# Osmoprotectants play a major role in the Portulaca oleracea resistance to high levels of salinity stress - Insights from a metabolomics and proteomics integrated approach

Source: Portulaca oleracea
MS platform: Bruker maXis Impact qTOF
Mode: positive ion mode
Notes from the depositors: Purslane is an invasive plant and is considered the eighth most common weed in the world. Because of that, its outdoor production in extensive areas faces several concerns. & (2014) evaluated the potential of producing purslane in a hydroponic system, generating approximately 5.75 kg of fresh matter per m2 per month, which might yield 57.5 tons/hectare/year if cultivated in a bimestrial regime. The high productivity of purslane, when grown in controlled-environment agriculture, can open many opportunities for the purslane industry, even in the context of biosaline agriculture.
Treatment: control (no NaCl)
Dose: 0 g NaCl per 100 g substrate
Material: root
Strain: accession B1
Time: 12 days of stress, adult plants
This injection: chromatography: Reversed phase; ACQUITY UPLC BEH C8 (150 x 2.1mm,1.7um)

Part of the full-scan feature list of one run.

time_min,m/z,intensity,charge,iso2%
16.23,1042.2,1.4e3,-,-
16.23,297.2,1.2e3,-,-
16.23,896.7,9.8e2,-,-
16.23,739.2,9.4e2,-,-
16.23,855.7,1.4e3,-,-
16.23,293.2,1.2e3,-,-
16.23,897.1,1.1e3,-,-
16.23,816.9,9.0e2,-,-
16.23,1013.2,8.3e2,-,-
16.24,448.4,1.8e3,-,-
16.24,409.4,8.1e2,-,-
16.24,810.8,8.1e2,-,-
16.25,820.7,1.3e3,-,-
16.25,301.1,9.4e2,-,-
16.26,489.8,1.6e3,-,-
16.26,839.7,1.0e3,-,-
16.26,470.3,8.2e2,-,-
16.27,856.7,1.2e3,-,-
16.27,720.2,1.0e3,-,-
16.27,797.7,9.8e2,-,-
16.27,954.7,9.3e2,-,-
16.28,834.8,2.4e3,-,-
16.28,874.9,1.5e3,-,-
16.28,362.9,1.3e3,-,-
16.28,836.7,8.4e2,-,-
16.28,925.7,1.0e3,-,-
16.29,955.2,9.2e2,-,-
16.29,327.2,9.2e2,-,-
16.30,307.2,1.8e3,-,-
16.31,369.4,1.4e3,-,-
16.33,700.8,8.3e2,-,-
16.33,836.3,1.1e3,-,-
16.33,739.5,8.4e2,-,-
16.35,307.2,2.1e3,-,-
16.36,855.7,1.4e3,-,-
16.36,441.3,9.0e2,-,-
16.36,430.9,8.8e2,-,-
16.37,290.2,9.2e2,-,-
16.38,983.7,9.6e2,-,-
16.38,531.9,8.5e2,-,-
16.38,307.2,2.0e3,-,-
16.38,860.8,1.4e3,-,-
16.38,301.1,1.0e3,-,-
16.39,801.7,9.5e2,-,-
16.39,926.2,9.5e2,-,-
16.39,955.7,9.0e2,-,-
16.39,468.4,8.5e2,-,-
16.40,429.2,2.2e3,-,-
16.40,778.2,9.4e2,-,-
16.42,817.7,1.4e3,-,-
16.42,700.8,1.0e3,-,-
16.42,297.2,8.8e2,-,-
16.43,345.1,1.4e3,-,-
16.43,369.3,1.3e3,-,-
16.43,809.7,8.2e2,-,-
16.44,796.7,2.2e3,1,-
16.45,654.3,8.6e2,-,-
16.45,758.5,8.5e2,-,-
16.46,920.7,1.9e3,-,-
16.46,732.6,9.0e2,-,-
16.46,1042.2,8.9e2,-,-
16.47,751.5,1.1e3,-,-
16.47,715.6,9.5e2,-,-
16.47,954.7,8.4e2,-,-
16.47,470.3,8.2e2,-,-
16.47,903.7,2.1e3,1,-
16.47,307.2,2.0e3,-,-
16.47,810.1,9.3e2,-,-
16.48,409.4,2.2e3,-,-
16.48,327.2,1.5e3,-,-
16.48,897.1,1.0e3,-,-
16.48,778.6,8.3e2,-,-
16.49,327.1,1.4e3,-,-
16.50,900.8,1.8e3,-,-
16.50,664.5,1.2e3,-,-
16.50,739.5,9.7e2,-,-
16.50,505.9,8.4e2,-,-
16.51,1012.7,8.8e2,-,-
16.52,824.8,1.2e3,-,-
16.52,362.9,1.1e3,-,-
16.52,827.7,9.4e2,-,-
16.53,301.1,1.2e3,-,-
16.53,327.2,1.1e3,-,-
16.53,722.5,9.7e2,-,-
16.53,984.2,8.3e2,-,-
16.54,810.7,1.1e3,-,-
16.54,861.8,9.9e2,-,-
16.55,824.7,9.5e2,-,-
16.55,482.4,8.6e2,-,-
16.56,409.4,2.1e3,1,-
16.56,797.7,1.3e3,-,-
16.56,810.1,1.0e3,-,-
16.57,294.9,2.0e3,-,-
16.57,715.6,1.3e3,1,-
16.57,355.0,9.7e2,-,-
16.57,700.8,9.1e2,-,-
16.57,925.7,8.8e2,-,-
16.57,843.7,1.8e3,1,-
16.57,719.9,8.5e2,-,-
16.58,731.6,1.6e3,-,-
